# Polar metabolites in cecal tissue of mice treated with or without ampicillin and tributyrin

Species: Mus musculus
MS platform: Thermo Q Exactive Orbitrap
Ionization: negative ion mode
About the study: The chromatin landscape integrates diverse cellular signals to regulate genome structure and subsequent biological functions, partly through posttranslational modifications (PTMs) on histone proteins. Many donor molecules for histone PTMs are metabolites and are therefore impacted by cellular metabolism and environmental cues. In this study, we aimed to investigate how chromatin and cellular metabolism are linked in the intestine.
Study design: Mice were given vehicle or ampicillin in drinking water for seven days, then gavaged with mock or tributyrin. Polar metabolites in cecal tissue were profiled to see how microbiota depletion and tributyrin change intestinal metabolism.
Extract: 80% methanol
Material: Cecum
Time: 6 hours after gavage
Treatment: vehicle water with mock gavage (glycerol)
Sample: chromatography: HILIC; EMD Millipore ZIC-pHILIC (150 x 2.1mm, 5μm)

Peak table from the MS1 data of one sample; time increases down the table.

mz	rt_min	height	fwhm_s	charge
239.004	13.66	6.0e4	19	-
279.053	13.66	5.2e4	12	-
192.988	13.66	4.5e4	14	-
176.000	13.66	3.1e4	14	-
303.058	13.70	9.6e4	12	1
174.041	13.70	7.4e4	23	-
254.882	13.70	5.5e4	21	-
194.906	13.70	3.1e4	37	-
216.781	13.70	2.8e4	10	-
173.082	13.73	2.0e5	14	1
102.957	13.73	1.7e5	18	-
246.947	13.73	6.7e4	16	-
104.954	13.73	6.5e4	18	-
118.931	13.73	3.6e4	14	-
228.009	13.73	3.1e4	18	-
63.962	13.73	3.0e4	19	-
212.021	13.73	2.9e4	16	-
94.925	13.76	2.1e5	10	-
108.013	13.76	1.9e5	18	-
107.036	13.76	1.5e5	19	-
224.980	13.76	8.5e4	12	-
136.892	13.76	7.8e4	27	-
248.945	13.76	7.5e4	14	-
132.057	13.76	6.4e4	8	-
252.884	13.76	6.1e4	21	-
110.036	13.76	6.1e4	37	-
145.052	13.76	5.2e4	19	-
110.899	13.76	4.6e4	14	-
121.052	13.76	4.5e4	19	-
136.052	13.76	4.1e4	27	-
161.009	13.76	4.0e4	39	-
288.909	13.76	3.9e4	16	-
165.971	13.76	3.8e4	12	-
122.036	13.76	3.8e4	8	-
96.922	13.76	3.7e4	12	-
148.052	13.76	3.6e4	16	-
74.962	13.76	3.4e4	19	-
107.025	13.76	3.3e4	10	-
226.977	13.76	3.0e4	8	-
150.947	13.76	2.9e4	16	-
91.030	13.76	2.8e4	31	-
120.057	13.76	2.8e4	19	-
73.024	13.79	1.4e5	39	-
208.986	13.79	1.1e5	23	-
148.950	13.79	5.7e4	16	-
232.925	13.79	5.2e4	16	-
174.829	13.79	4.6e4	21	-
82.972	13.79	4.6e4	21	-
88.988	13.79	3.5e4	73	-
112.988	13.79	3.3e4	23	-
199.805	13.83	2.8e5	14	-
134.895	13.83	2.6e5	27	-
162.839	13.83	1.3e5	19	1
168.018	13.83	1.3e5	16	-
160.842	13.83	1.2e5	19	-
286.912	13.83	9.5e4	18	-
108.902	13.83	6.9e4	14	-
201.802	13.83	6.2e4	14	-
130.957	13.83	3.6e4	16	-
246.057	13.83	3.5e4	19	-
509.138	13.83	3.4e4	12	1
181.966	13.86	2.2e5	10	-
377.086	13.86	1.6e5	14	1
168.836	13.86	1.3e5	21	-
111.009	13.86	1.3e5	35	-
172.830	13.86	1.2e5	23	-
80.975	13.86	1.2e5	21	-
359.048	13.86	1.0e5	16	1
134.865	13.86	1.0e5	29	-
209.934	13.86	7.7e4	19	-
183.963	13.86	7.4e4	8	-
226.012	13.86	7.4e4	19	-
169.025	13.86	6.0e4	16	-
312.908	13.86	5.6e4	14	-
197.940	13.86	4.5e4	10	-
387.114	13.86	4.3e4	15	-
202.998	13.86	3.9e4	17	-
330.919	13.86	3.7e4	14	-
174.012	13.86	3.2e4	15	-
170.833	13.89	2.1e5	23	-
132.868	13.89	1.5e5	31	-
73.025	13.89	1.4e5	23	-
78.959	13.89	8.6e4	23	-
320.092	13.89	8.0e4	14	-
210.983	13.89	3.7e4	21	-
214.997	13.89	3.4e4	23	-
140.986	13.89	3.3e4	118	-
273.000	13.89	3.3e4	12	-
189.077	13.89	2.7e4	17	-
580.972	13.90	5.1e4	8	-
564.997	13.90	3.8e4	8	-
125.001	13.92	1.4e5	15	-
286.978	13.92	1.2e5	12	-
231.015	13.92	5.6e4	19	-
152.872	13.92	4.4e4	12	-
136.863	13.92	4.4e4	29	-
135.895	13.92	3.5e4	23	-
138.987	13.92	3.2e4	10	-
267.010	13.92	2.8e4	21	-
543.019	13.93	7.1e4	8	1
558.990	13.93	6.6e4	8	1
445.107	13.93	5.6e4	12	1
793.045	13.93	4.7e4	10	1
479.924	13.93	4.6e4	10	1
809.019	13.93	4.5e4	10	1
523.030	13.93	3.8e4	12	1
668.032	13.93	2.9e4	8	1
684.006	13.93	2.8e4	8	-
308.099	13.96	1.2e5	17	1
294.993	13.96	8.4e4	42	-
321.083	13.96	7.2e4	13	-
201.077	13.96	4.1e4	17	-
771.063	13.96	1.5e5	27	1
646.050	13.96	9.1e4	29	1
787.037	13.96	7.0e4	27	-
305.045	13.99	9.1e4	21	-
137.036	13.99	3.0e4	19	-
257.819	14.02	4.2e4	17	-
255.822	14.02	4.1e4	25	-
242.034	14.05	2.8e5	15	-
124.052	14.05	1.2e5	17	-
147.066	14.05	4.2e4	19	-
80.965	14.05	2.8e4	15	-
811.589	14.06	3.6e4	17	-
167.997	14.08	2.0e5	15	-
81.953	14.08	4.4e4	17	-
125.900	14.08	3.9e4	13	-
123.828	14.08	3.6e4	10	-
146.059	14.08	3.5e4	17	-
123.917	14.08	2.8e4	19	-
229.072	14.08	2.7e4	29	-
501.047	14.09	1.1e5	25	-
572.080	14.09	7.4e4	15	1
874.597	14.09	3.9e4	17	1
125.004	14.12	2.4e5	19	-
73.024	14.12	2.2e5	27	-
127.051	14.12	2.1e5	21	-
413.134	14.12	4.6e4	13	-
111.947	14.12	3.9e4	11	-
149.994	14.12	3.9e4	60	-
106.981	14.12	3.0e4	17	-
288.120	14.15	1.5e5	17	-
138.987	14.15	4.3e4	10	-
751.077	14.15	1.4e5	23	1
500.054	14.15	7.3e4	27	-
625.069	14.15	6.2e4	23	-
626.062	14.19	9.0e4	23	-
123.962	14.21	8.8e4	10	-
140.072	14.21	7.1e4	46	-
125.900	14.21	5.2e4	8	-
254.034	14.21	5.1e4	33	-
382.075	14.24	1.5e5	13	1
123.902	14.24	1.2e5	64	-
215.991	14.24	6.1e4	27	-
662.022	14.25	4.5e4	29	-
299.024	14.27	3.4e4	14	-
521.034	14.28	1.9e5	15	1
537.008	14.28	9.5e4	15	-
793.045	14.28	3.9e4	10	1
401.946	14.31	3.5e4	15	-
558.990	14.31	6.5e4	10	1
543.018	14.31	6.0e4	10	1
479.924	14.31	5.9e4	12	1
809.019	14.31	3.6e4	12	1
450.129	14.31	3.5e4	14	1
286.978	14.34	1.4e5	12	-
297.972	14.34	7.0e4	12	-
316.034	14.34	3.8e4	33	-
287.088	14.34	2.7e4	68	-
580.971	14.35	4.1e4	10	-
564.997	14.35	3.8e4	8	1
144.006	14.37	5.1e4	25	-
237.988	14.37	4.6e4	14	-
194.906	14.37	4.3e4	18	-
202.072	14.37	3.6e4	12	-
238.128	14.37	2.9e4	84	-
107.036	14.40	2.3e5	8	-
191.995	14.40	1.7e5	16	-
111.009	14.40	1.5e5	55	-
205.072	14.40	1.5e5	27	1
145.052	14.40	9.4e4	8	-
132.057	14.40	9.0e4	8	-
92.026	14.40	7.4e4	14	-
327.087	14.40	6.1e4	16	-
136.052	14.40	5.6e4	14	-
121.052	14.40	5.4e4	6	-
66.010	14.40	4.8e4	6	-
90.010	14.40	4.7e4	14	-
148.052	14.40	4.7e4	8	-
134.036	14.40	4.4e4	23	-
133.052	14.40	4.4e4	6	-
122.036	14.40	4.4e4	8	-
91.030	14.40	4.0e4	14	-
228.993	14.40	3.8e4	18	-
163.063	14.40	3.8e4	6	-
207.969	14.40	3.8e4	12	-
82.030	14.40	3.4e4	10	-
65.014	14.40	3.4e4	6	-
118.041	14.40	3.1e4	6	-
107.025	14.40	3.1e4	10	-
